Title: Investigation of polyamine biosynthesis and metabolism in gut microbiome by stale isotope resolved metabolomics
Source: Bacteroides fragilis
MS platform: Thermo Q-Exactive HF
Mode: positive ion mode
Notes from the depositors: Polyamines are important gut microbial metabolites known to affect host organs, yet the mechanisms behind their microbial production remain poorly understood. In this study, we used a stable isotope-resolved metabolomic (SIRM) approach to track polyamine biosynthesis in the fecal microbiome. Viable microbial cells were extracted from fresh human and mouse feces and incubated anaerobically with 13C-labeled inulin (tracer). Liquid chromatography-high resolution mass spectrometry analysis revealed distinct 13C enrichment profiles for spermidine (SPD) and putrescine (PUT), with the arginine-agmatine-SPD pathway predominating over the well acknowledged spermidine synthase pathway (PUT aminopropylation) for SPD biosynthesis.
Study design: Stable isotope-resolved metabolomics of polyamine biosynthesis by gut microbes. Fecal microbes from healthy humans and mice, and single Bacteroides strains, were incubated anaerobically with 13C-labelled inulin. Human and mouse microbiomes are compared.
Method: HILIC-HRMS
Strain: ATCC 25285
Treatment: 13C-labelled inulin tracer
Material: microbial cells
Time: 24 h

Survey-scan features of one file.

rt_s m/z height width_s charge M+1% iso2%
314 474.3796 3.3e5 13 1 48 -
314 132.1895 3.1e5 11 - - -
314 138.0428 4.6e5 12 - - -
314 570.2877 3.5e5 7 - - -
314 302.1958 3.2e5 12 - - -
314 273.0839 2.5e5 10 - - -
315 134.1060 5.8e5 16 - - -
315 118.0499 2.9e5 22 - - -
317 175.0712 2.6e6 30 - - -
317 121.0843 7.5e5 7 - - -
317 486.2303 4.9e5 21 - - -
317 568.2717 4.3e5 17 - - -
317 248.0585 3.7e5 48 - - -
317 210.0984 3.6e5 11 - - -
317 133.0607 2.5e5 27 - - -
318 157.0607 8.6e5 18 - - -
318 158.0447 5.8e5 30 - - -
318 243.0973 5.4e5 29 - - -
319 245.1322 1.9e6 14 - - -
319 177.0948 1.2e6 21 - - -
319 487.2507 3.8e5 8 - - -
320 262.1282 6.4e5 14 - - -
320 409.1712 4.6e5 28 - - -
320 87.1002 1.1e6 15 - - -
321 192.0687 5.3e5 17 - - -
322 148.0967 3.1e6 20 1 9 -
322 261.1443 2.8e6 31 1 13 -
322 411.3940 9.1e5 14 - - -
322 231.0974 4.8e5 25 - - -
322 306.1655 4.6e5 18 - - -
322 132.2064 4.5e5 6 - - -
322 304.8702 3.9e5 3 - - -
322 248.1316 2.9e5 42 - - -
322 338.1341 2.5e5 25 - - -
322 177.0869 1.6e6 30 - - -
323 148.0603 5.4e5 14 - - -
324 247.1286 2.1e6 56 - - -
324 206.1749 1.1e6 20 - - -
324 175.1077 5.2e5 18 - - -
324 400.7183 3.9e5 12 2 62 -
324 128.0706 3.3e5 11 - - -
324 467.4201 3.2e5 32 - - -
324 239.1023 3.1e5 15 - - -
324 412.3973 2.5e5 14 - - -
324 259.6269 3.9e5 5 - - -
324 298.1507 2.4e5 9 - - -
325 115.0867 2.1e6 3 - - -
325 213.0868 2.5e5 19 - - -
326 132.0955 1.9e6 7 - - -
326 132.0936 8.6e5 4 - - -
326 512.2531 3.0e5 11 - - -
326 470.4393 2.3e6 57 - - -
326 87.1002 1.8e6 6 - - -
326 281.1129 9.2e5 22 1 19 -
326 277.1391 8.1e5 23 - - -
326 368.1535 2.6e5 6 - - -
327 371.1557 3.1e5 10 - - -
328 225.0868 3.1e5 12 - - -
329 132.2076 1.2e6 4 - - -
329 511.2506 1.0e6 14 - - -
329 402.1980 6.0e5 15 - - -
329 227.1388 4.2e5 12 - - -
329 243.1213 2.7e5 10 - - -
329 344.1813 1.5e6 18 1 18 -
329 375.1870 1.4e6 31 - - -
329 178.0531 9.4e5 9 - - -
329 244.0927 7.3e5 21 - - -
329 331.1607 6.8e5 13 - - -
329 242.1133 4.5e5 11 - - -
329 182.0924 2.8e5 12 - - -
330 131.9964 1.0e6 5 - - -
330 253.0929 5.0e5 19 - - -
330 286.1046 4.0e5 14 - - -
330 178.0900 2.7e5 9 - - -
330 132.0956 3.0e6 3 - - -
330 367.1496 1.1e6 13 - - -
330 355.1720 8.7e5 10 - - -
330 357.1762 4.8e5 11 - - -
330 391.1815 2.7e5 5 - - -
331 352.1498 2.6e5 13 - - -
331 405.1974 6.7e5 15 - - -
331 452.4205 3.3e5 8 - - -
331 389.2022 3.0e5 13 - - -
332 270.1445 8.5e5 15 1 15 -
332 334.1605 7.9e5 37 - - -
332 316.2116 2.6e5 13 - - -
332 376.1910 2.5e5 7 - - -
333 132.0167 1.8e6 6 - - -
333 318.1657 8.4e5 15 - - -
333 86.1423 4.9e5 5 - - -
333 132.0912 6.6e5 10 - - -
333 317.1816 5.7e5 15 - - -
333 86.1000 5.0e5 8 - - -
333 97.0764 4.8e5 10 - - -
333 255.1337 4.6e5 16 - - -
333 173.1284 3.9e5 28 - - -
333 116.0839 2.9e5 10 - - -
333 146.0811 2.8e5 16 - - -
335 359.2648 1.8e6 14 1 24 -
335 204.0977 4.6e5 19 - - -
